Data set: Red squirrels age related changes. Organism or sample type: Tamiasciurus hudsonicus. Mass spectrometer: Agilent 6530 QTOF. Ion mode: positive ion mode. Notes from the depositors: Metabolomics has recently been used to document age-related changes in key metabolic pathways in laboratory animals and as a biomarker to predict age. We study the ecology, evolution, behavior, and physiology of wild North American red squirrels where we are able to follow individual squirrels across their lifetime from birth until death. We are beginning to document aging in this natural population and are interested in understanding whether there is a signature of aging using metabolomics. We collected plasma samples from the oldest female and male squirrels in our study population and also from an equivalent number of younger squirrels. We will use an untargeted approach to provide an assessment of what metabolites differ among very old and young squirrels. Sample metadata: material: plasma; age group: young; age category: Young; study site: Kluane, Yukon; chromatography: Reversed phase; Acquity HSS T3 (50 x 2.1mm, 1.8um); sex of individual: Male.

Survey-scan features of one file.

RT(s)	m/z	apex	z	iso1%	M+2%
1394	467.209	5.9e3	1	29	-
1394	439.278	5.6e3	-	-	-
1394	427.260	5.5e3	-	-	-
1394	329.244	5.4e3	1	22	-
1394	856.572	4.5e3	1	60	44
1394	398.248	4.2e3	-	-	-
1394	862.561	3.9e3	1	53	76
1394	693.494	3.6e3	-	-	-
1394	790.558	3.5e3	1	52	-
1394	810.547	3.4e3	1	60	-
1394	411.245	3.3e3	-	-	-
1394	682.524	3.2e3	-	-	-
1394	448.272	3.1e3	-	-	-
1394	599.455	3.0e3	-	-	-
1394	820.557	2.9e3	-	-	-
1395	382.227	1.7e4	1	27	43
1395	182.629	7.8e3	2	35	-
1395	369.233	5.7e3	1	35	-
1395	366.229	5.6e3	-	-	-
1395	434.214	5.1e3	-	-	-
1395	518.325	3.4e3	-	-	-
1395	612.442	3.4e3	-	-	-
1395	631.411	3.0e3	-	-	-
1395	390.335	3.0e3	-	-	-
1395	437.269	2.9e3	-	-	-
1395	796.547	1.4e4	1	51	-
1395	593.404	7.2e3	1	37	-
1396	774.563	9.4e3	-	-	-
1396	167.004	3.1e3	-	-	-
1396	435.346	3.3e3	-	-	-
1397	457.329	8.7e3	1	38	-
1397	411.344	6.5e3	-	-	-
1397	185.107	2.8e3	-	-	-
1398	369.363	5.3e3	-	-	-
1398	422.293	3.5e3	-	-	-
1398	675.675	1.1e4	1	50	14
1398	433.266	1.0e4	-	-	-
1398	538.387	6.7e3	1	36	-
1398	383.398	4.8e3	1	29	-
1398	587.427	3.1e3	-	-	-
1399	349.242	1.7e4	1	23	-
1399	611.430	1.0e4	1	38	-
1399	309.693	7.9e3	-	-	-
1399	409.325	4.6e3	-	-	-
1399	704.548	4.4e3	1	56	-
1399	355.260	4.3e3	-	-	-
1399	406.235	3.7e3	-	-	-
1399	390.265	3.5e3	-	-	-
1399	395.259	2.9e3	-	-	-
1399	311.293	2.8e3	-	-	-
1399	392.240	9.4e3	-	-	-
1399	334.308	8.3e3	-	-	-
1399	840.570	8.0e3	-	-	-
1399	687.552	7.2e3	1	48	-
1399	195.638	2.8e3	-	-	-
1400	553.409	5.5e3	1	31	-
1400	401.341	5.3e3	-	-	-
1400	673.568	3.6e3	-	-	-
1400	794.527	3.4e3	1	49	-
1400	818.585	5.3e3	1	56	-
1401	362.306	1.7e4	1	24	-
1401	673.577	3.8e3	-	-	-
1401	793.510	2.7e3	-	-	-
1401	192.117	6.8e3	-	-	-
1401	143.031	4.2e3	-	-	-
1401	628.432	4.1e3	1	41	-
1401	589.446	3.5e3	-	-	-
1402	647.512	1.2e4	1	43	-
1402	606.449	1.1e4	1	38	-
1402	340.252	2.9e3	-	-	-
1403	289.253	5.2e3	-	-	-
1403	816.576	1.1e4	1	52	-
1404	369.351	1.5e4	1	32	-
1404	271.262	1.2e4	1	19	-
1404	155.111	1.2e4	2	21	-
1404	196.136	7.7e3	2	26	-
1404	310.750	6.2e3	2	49	-
1404	290.739	5.4e3	-	-	-
1404	789.609	4.2e3	1	54	-
1404	680.522	3.2e3	1	46	-
1404	673.536	1.2e4	-	-	-
1404	772.549	7.3e3	1	49	30
1404	798.556	4.6e3	-	-	-
1404	293.245	4.4e3	-	-	-
1404	425.363	3.6e3	-	-	-
1404	776.581	2.8e3	1	52	-
1405	719.570	5.9e3	1	55	29
1406	615.456	3.3e3	1	47	-
1406	585.381	2.7e3	1	47	-
1406	393.295	4.4e3	-	-	-
1406	842.590	4.1e3	1	60	-
1406	608.997	3.1e3	-	-	-
1406	188.978	2.9e3	-	-	-
1407	469.385	6.6e3	1	23	-
1407	577.436	2.8e3	-	-	-
1407	673.576	6.3e3	-	-	-
1407	864.571	2.9e3	-	-	-
1407	135.926	2.8e3	-	-	-
1408	419.316	4.6e3	-	-	-
1408	139.983	3.1e3	-	-	-
1408	577.427	3.4e3	1	40	-
1409	571.402	3.9e3	-	-	-
1409	540.819	3.0e3	-	-	-
1409	661.528	8.8e3	1	34	-
1410	319.260	6.8e3	-	-	-
1410	691.536	5.1e3	1	47	-
1410	662.529	2.9e3	-	-	-
1410	366.374	3.1e3	-	-	-
1410	817.585	3.1e3	-	-	-
1411	388.353	3.3e3	-	-	-
1412	741.553	6.3e3	1	41	-
1412	369.277	5.6e3	1	27	-
1412	347.294	4.3e3	-	-	-
1413	615.433	8.1e3	1	55	19
1413	673.579	8.0e3	-	-	-
1413	176.953	4.2e3	-	-	-
1413	185.988	3.3e3	-	-	-
1414	167.009	4.6e3	-	-	-
1414	608.466	4.5e3	-	-	-
1414	97.969	2.7e3	-	-	-
1415	99.969	1.9e4	-	-	-
1415	155.003	3.3e3	-	-	-
1415	717.557	2.8e3	1	62	-
1415	141.960	1.5e4	-	-	-
1415	101.965	7.9e3	-	-	-
1415	116.986	6.5e3	-	-	-
1415	455.318	6.0e3	-	-	-
1415	527.426	4.4e3	1	37	-
1416	122.977	2.9e3	-	-	-
1416	707.568	4.3e3	1	52	32
1417	947.730	9.2e3	1	60	24
1417	826.593	8.7e3	1	52	20
1417	756.560	6.3e3	1	45	28
1417	848.578	5.3e3	1	51	-
1417	271.679	3.8e3	-	-	-
1417	723.507	3.6e3	1	67	-
1417	874.783	3.1e3	-	-	-
1417	853.724	3.1e3	-	-	-
1417	734.570	2.7e3	1	49	-
1417	547.341	2.7e3	-	-	-
1417	126.986	4.0e3	-	-	-
1417	595.420	3.3e3	1	42	-
1417	688.549	2.9e3	-	-	-
1417	882.753	2.8e3	-	-	-
1418	579.439	7.0e3	-	-	-
1418	420.775	3.8e3	-	-	-
1418	802.597	1.5e4	1	53	21
1418	655.490	4.4e3	1	46	-
1418	425.341	3.7e3	1	31	-
1418	185.109	3.1e3	-	-	-
1419	824.578	1.3e4	1	52	-
1419	181.125	6.1e3	-	-	-
1419	323.294	5.4e3	-	-	-
1419	182.630	3.4e3	-	-	-
1419	362.339	3.2e3	-	-	-
1419	340.355	3.5e3	-	-	-
1420	727.536	5.6e3	1	61	-
1420	772.549	3.4e3	-	-	-
1420	725.555	3.0e3	-	-	-
1420	451.285	1.3e4	1	29	-
1420	705.555	1.0e4	1	45	-
1420	351.257	5.8e3	1	28	-
1420	392.283	4.2e3	-	-	-
1420	410.259	4.1e3	1	36	-
1420	794.532	3.5e3	1	56	-
1420	864.573	3.1e3	1	45	37
1420	372.254	2.7e3	2	41	-
1420	796.549	2.7e3	-	-	-
1421	770.497	3.6e3	1	68	-
1421	98.962	3.5e3	-	-	-
1421	144.968	2.9e3	-	-	-
1421	748.547	2.9e3	-	-	-
1421	357.250	1.7e4	2	43	-
1421	386.750	4.2e3	-	-	-
1421	366.237	3.7e3	-	-	-
1422	186.981	1.9e4	-	-	-
1422	566.420	3.1e3	-	-	-
1422	188.979	3.1e3	-	-	-
1423	323.710	7.2e3	2	40	-
1423	173.961	8.6e3	-	-	-
1424	127.957	1.0e4	-	-	-
1424	437.360	5.5e3	-	-	-
1424	743.576	3.7e3	-	-	-
1424	740.563	1.1e4	1	45	17
1424	133.930	4.0e3	-	-	-
1425	182.969	7.4e3	-	-	-
1425	581.453	6.5e3	1	41	13
1425	205.988	3.4e3	-	-	-
1425	585.469	2.7e3	1	47	-
1425	750.520	1.1e4	1	49	-
1425	728.525	9.3e3	1	53	27
1425	142.990	6.7e3	-	-	-
1426	379.245	8.1e3	2	49	-
1426	820.547	5.2e3	1	49	-
1426	785.517	3.1e3	-	-	-
1426	378.246	2.9e3	-	-	-
1426	846.562	4.6e3	1	56	-
1426	147.953	3.5e3	-	-	-
1427	822.561	9.3e3	1	55	-
1427	408.750	5.3e3	2	55	-
1427	884.607	5.2e3	1	50	-
1427	850.590	4.1e3	-	-	-
1427	214.988	3.3e3	-	-	-
1427	113.976	3.2e3	-	-	-
1427	803.522	2.9e3	-	-	-
1428	774.564	1.8e4	1	50	-
1428	797.548	1.0e4	1	55	28
1428	406.758	4.9e3	-	-	-
1428	409.249	2.9e3	-	-	-
1428	380.268	1.2e4	2	41	-
1428	110.009	2.8e3	-	-	-
1428	409.767	2.7e3	2	52	-
1429	469.335	6.1e3	1	34	-
1429	731.566	2.8e3	-	-	-
1429	138.972	4.5e3	-	-	-
1429	599.433	3.4e3	-	-	-
1429	657.508	3.4e3	1	56	-
1430	903.744	7.7e3	1	67	63
1430	174.958	6.5e3	-	-	-
1430	159.982	6.0e3	-	-	-
1430	738.547	5.9e3	-	-	-
1430	907.771	4.6e3	1	62	35
1430	140.995	1.6e4	-	-	-
1430	677.558	4.3e3	1	41	-
1430	666.619	3.3e3	-	-	-
1431	699.545	2.7e3	-	-	-
1432	559.399	6.0e3	2	66	-
1432	784.511	5.8e3	1	66	-
1432	393.757	5.7e3	-	-	-
1432	769.504	5.4e3	1	55	55
1432	780.540	4.6e3	-	-	-
1432	708.533	4.2e3	2	80	-
1432	373.243	4.0e3	2	52	-
1432	714.541	2.9e3	-	-	-
1432	144.972	2.7e3	-	-	-
1432	719.570	1.7e4	1	46	-
1432	776.524	1.6e4	1	52	-
1432	741.551	1.1e4	1	60	-
1432	449.359	4.5e3	-	-	-
1432	773.515	4.0e3	-	-	-
1432	762.562	4.0e3	-	-	-
1432	394.756	3.0e3	2	58	-
1432	379.262	3.0e3	2	45	-
1433	850.540	1.1e4	1	60	24
1433	749.557	3.3e3	-	-	-
1434	828.553	1.8e4	1	53	19
1434	915.741	1.6e4	1	66	24
1434	727.573	1.1e4	1	47	16
1434	370.355	3.6e3	-	-	-
1435	318.268	6.6e3	2	40	-
1435	169.124	6.4e3	-	-	-
1435	299.296	5.9e3	-	-	-
1435	392.311	4.7e3	-	-	-
1435	263.684	3.7e3	2	41	-
1435	321.275	3.5e3	-	-	-
1435	210.150	3.4e3	-	-	-
1435	243.168	3.0e3	-	-	-
1435	396.746	3.9e3	2	47	-
1435	569.385	2.9e3	1	41	-
1436	421.755	1.0e4	2	59	-
1436	553.391	5.9e3	-	-	-
1436	622.481	4.0e3	1	42	-
1437	384.748	1.1e4	2	45	-
1437	723.551	3.5e3	-	-	-
1437	167.007	3.3e3	-	-	-
1437	884.494	3.3e3	-	-	-
1437	450.299	2.8e3	-	-	-
1437	762.519	2.7e3	1	50	-
1437	814.530	4.8e3	2	68	-
1437	778.024	3.6e3	-	-	-
1438	764.522	1.2e4	1	43	20
1438	613.249	7.9e3	1	41	-
1438	774.526	4.0e3	2	79	-
1438	390.745	2.7e3	2	61	-
1438	500.314	8.2e3	1	26	-
1438	337.166	6.0e3	1	20	35
1438	811.528	3.8e3	2	81	-
1438	390.748	3.3e3	2	51	-
1438	872.490	3.0e3	-	-	-
1438	818.515	2.8e3	-	-	-
1439	418.742	1.4e4	2	48	-
1439	715.575	5.6e3	1	48	-
1439	833.524	3.1e3	2	97	-
1439	800.027	1.8e4	2	60	-
1439	808.519	1.0e4	2	83	-
1439	419.742	7.1e3	2	51	-
1439	502.331	6.2e3	1	35	-
1439	801.027	4.9e3	-	-	-
1440	798.563	8.1e3	-	-	-
1440	882.484	6.2e3	1	56	-
1440	417.742	4.6e3	2	51	-
1440	738.521	4.5e3	1	46	-
1440	870.522	8.3e3	1	58	-
1440	615.263	7.4e3	1	43	17
1440	820.542	6.8e3	1	71	40
1440	864.506	6.1e3	1	55	-
1440	921.482	4.3e3	1	74	36
1441	872.484	3.3e3	1	62	-
1441	860.497	1.1e4	1	51	44
1441	884.482	4.1e3	1	54	-
1441	724.534	3.2e3	-	-	-
1441	155.003	3.0e3	-	-	-
1442	671.575	1.7e4	1	55	-
1442	702.547	4.3e3	-	-	-
1442	903.747	3.0e3	-	-	-
1442	879.742	6.7e3	1	57	26
1443	876.551	1.8e4	1	60	21
1443	446.763	4.1e3	2	51	-
1443	589.248	3.8e3	1	40	-
1443	836.507	3.3e3	-	-	-
1443	714.550	3.2e3	-	-	-
1443	846.529	2.9e3	-	-	-
1443	691.574	3.9e3	1	38	-
1443	476.315	3.3e3	-	-	-
1444	787.532	6.6e3	-	-	-
1444	761.033	4.7e3	2	109	-
1444	752.038	3.7e3	2	131	-
1444	764.041	3.1e3	-	-	-
1444	770.534	2.9e3	1	65	-
1444	798.510	1.1e4	1	59	-
1444	749.036	4.5e3	2	95	-
1444	757.033	4.0e3	-	-	-
1444	400.267	2.9e3	-	-	-
1444	741.533	2.8e3	-	-	-
1444	844.505	2.7e3	-	-	-
1445	380.251	1.5e4	2	47	-
1445	792.552	1.1e4	1	69	38
1445	776.577	7.1e3	1	59	-
1445	728.552	6.5e3	-	-	-
1445	379.252	5.0e3	2	47	-
1445	731.533	1.2e4	2	86	-
1445	401.764	1.0e4	2	47	-
1446	381.251	7.0e3	2	49	-
1446	399.764	4.9e3	2	51	-
1446	731.031	4.4e3	-	-	-
1446	728.029	3.9e3	1	49	57
1446	397.263	3.9e3	-	-	-
1447	795.523	3.1e3	1	76	-
1447	744.546	2.8e3	-	-	-
1447	434.760	6.0e3	2	49	-
1447	786.041	4.5e3	2	119	-
1448	802.546	1.3e4	-	-	-
1448	790.537	1.8e4	1	55	-
1449	774.044	9.8e3	2	100	-
1449	783.030	5.0e3	-	-	-
1449	403.757	4.6e3	2	64	-
1449	784.029	4.1e3	1	42	-
1449	777.050	4.1e3	1	64	-
1449	526.330	3.2e3	1	32	-
1449	826.039	9.9e3	1	29	12
1449	361.168	5.1e3	1	23	43
1449	432.750	3.8e3	-	-	-
1449	430.748	3.3e3	2	66	-
1449	908.496	3.1e3	1	60	60
1450	825.556	1.2e4	1	59	-
1450	502.331	9.5e3	1	31	-
1450	431.750	7.5e3	2	52	-
1450	834.530	5.7e3	2	79	-
1450	707.544	5.5e3	1	19	-
1450	846.553	4.6e3	1	67	-
1450	816.542	3.8e3	2	84	-
1450	824.577	1.1e4	-	-	-
1450	764.528	6.0e3	1	52	-
1450	813.541	6.0e3	2	95	-
1450	801.033	5.9e3	-	-	-
1450	804.035	4.0e3	-	-	-
1450	810.023	3.3e3	-	-	-
1453	786.572	3.7e3	-	-	-
1454	740.531	1.2e4	1	52	15
1454	801.560	9.6e3	-	-	-
1454	800.574	9.0e3	-	-	-
1454	797.522	6.7e3	2	88	-
1454	714.510	3.4e3	1	41	-
1455	788.536	1.5e4	2	87	-
1455	775.530	7.7e3	2	84	-
1455	337.166	5.3e3	1	20	-
1455	762.526	4.9e3	-	-	-
1455	407.739	4.3e3	2	58	-
1455	419.252	4.0e3	-	-	-
1455	751.572	9.0e3	1	51	-
1455	791.543	8.4e3	2	91	-
1455	406.740	8.1e3	2	52	-
1455	822.551	4.8e3	1	70	-
1455	405.739	2.8e3	-	-	-
1456	803.562	3.8e3	-	-	-
1456	285.133	3.2e3	2	49	-
1456	367.336	5.3e3	1	22	-
1456	825.569	3.3e3	-	-	-
1456	846.538	3.3e3	-	-	-
1456	369.352	2.9e3	1	36	-
1457	856.582	1.5e4	1	57	22
1457	794.565	1.4e4	1	55	42
1457	145.954	1.3e4	1	9	16
1457	99.969	1.2e4	-	-	-
1457	141.959	9.4e3	-	-	-
1457	140.995	9.0e3	-	-	-
1457	878.565	7.7e3	1	54	25
1457	716.559	5.8e3	-	-	-
1457	615.264	5.5e3	-	-	-
1457	173.961	4.9e3	-	-	-
